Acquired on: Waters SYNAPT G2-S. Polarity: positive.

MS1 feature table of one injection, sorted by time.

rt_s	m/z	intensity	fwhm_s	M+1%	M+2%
315	270.909	3.8e2	61	-	-
318	218.928	1.6e3	183	-	-
318	236.939	1.5e3	80	-	-
318	233.078	1.4e3	23	-	-
318	149.060	6.4e2	31	-	-
318	124.956	4.9e2	109	-	-
318	222.959	4.4e2	77	-	-
318	116.951	3.0e2	56	-	-
318	177.959	2.7e2	36	-	-
318	210.941	2.7e2	28	-	-
322	223.095	2.0e3	15	-	-
322	130.967	1.4e3	153	-	-
322	123.081	1.4e3	40	-	-
322	175.077	7.2e2	12	-	-
322	231.100	5.7e2	33	-	-
322	213.923	4.3e2	56	-	-
322	124.087	4.2e2	44	-	-
322	188.938	4.0e2	77	-	-
322	246.894	3.0e2	28	-	-
322	357.842	2.9e2	56	-	-
326	191.941	1.7e3	156	-	-
326	107.050	8.4e2	25	-	-
326	255.157	7.0e2	20	-	-
326	103.956	4.1e2	64	-	-
326	327.173	3.5e2	44	-	-
326	341.029	2.7e2	28	-	-
330	401.178	2.5e3	20	-	-
330	163.076	2.0e3	16	-	-
330	117.935	1.0e3	195	-	-
330	196.912	4.9e2	133	-	-
330	223.908	4.5e2	32	-	-
330	108.081	4.4e2	23	-	-
330	310.084	3.5e2	53	-	-
335	168.103	1.1e3	25	-	-
335	331.209	8.2e2	20	-	-
335	535.144	8.1e2	23	-	-
335	303.074	5.3e2	40	-	-
335	149.907	5.1e2	56	-	-
335	245.165	4.9e2	21	-	-
335	196.097	3.7e2	20	-	-
343	211.132	1.4e3	28	-	-
346	223.095	2.4e3	24	-	-
346	311.147	1.9e3	28	-	-
346	140.069	1.9e3	219	-	-
346	125.097	1.5e3	15	-	-
346	214.987	1.4e3	29	-	-
346	137.097	6.4e2	52	-	-
350	203.107	2.6e3	15	-	-
350	367.172	2.4e3	15	-	-
350	413.215	2.3e3	33	-	-
350	239.128	8.7e2	20	-	-
355	385.147	2.1e3	32	-	-
355	229.142	1.9e3	20	-	-
355	472.158	1.8e3	25	-	-
355	324.124	1.6e3	20	-	-
355	155.086	1.6e3	78	-	-
355	143.086	1.4e3	53	-	-
355	197.133	1.1e3	57	-	-
358	361.089	2.4e3	20	-	-
358	247.133	1.8e3	49	-	-
358	235.170	1.6e3	71	-	-
358	393.150	7.5e2	41	-	-
363	330.171	2.2e3	29	-	-
363	427.157	2.1e3	32	-	-
363	410.149	6.3e2	37	-	-
363	179.143	5.9e2	29	-	-
367	221.154	2.4e3	71	-	-
367	105.071	2.3e3	75	-	-
367	477.171	2.2e3	34	-	-
367	247.094	2.1e3	20	-	-
367	471.220	2.1e3	51	-	-
367	397.184	1.9e3	46	-	-
367	239.163	1.9e3	71	-	-
367	379.174	1.7e3	46	-	-
367	118.066	1.6e3	86	-	-
367	203.143	1.5e3	73	-	-
367	522.233	8.2e2	61	-	-
372	145.065	2.7e3	25	-	-
372	435.162	2.4e3	54	-	-
372	219.138	1.9e3	58	-	-
372	215.143	1.7e3	17	-	-
372	369.187	1.1e3	29	-	-
375	409.147	2.6e3	37	-	-
375	479.186	2.2e3	41	-	-
375	119.086	2.2e3	75	-	-
375	399.199	2.2e3	46	-	-
375	232.997	1.7e3	61	-	-
375	429.173	1.7e3	20	-	-
375	393.189	1.5e3	49	-	-
375	117.070	1.4e3	54	-	-
375	161.097	1.3e3	73	-	-
375	297.221	1.3e3	29	-	-
375	185.133	1.2e3	90	-	-
375	379.210	1.2e3	66	-	-
375	447.163	1.1e3	25	-	-
375	123.045	8.5e2	53	-	-
375	154.967	8.1e2	44	-	-
379	317.211	2.7e3	37	-	-
379	323.183	2.7e3	61	-	-
379	195.138	2.5e3	16	-	-
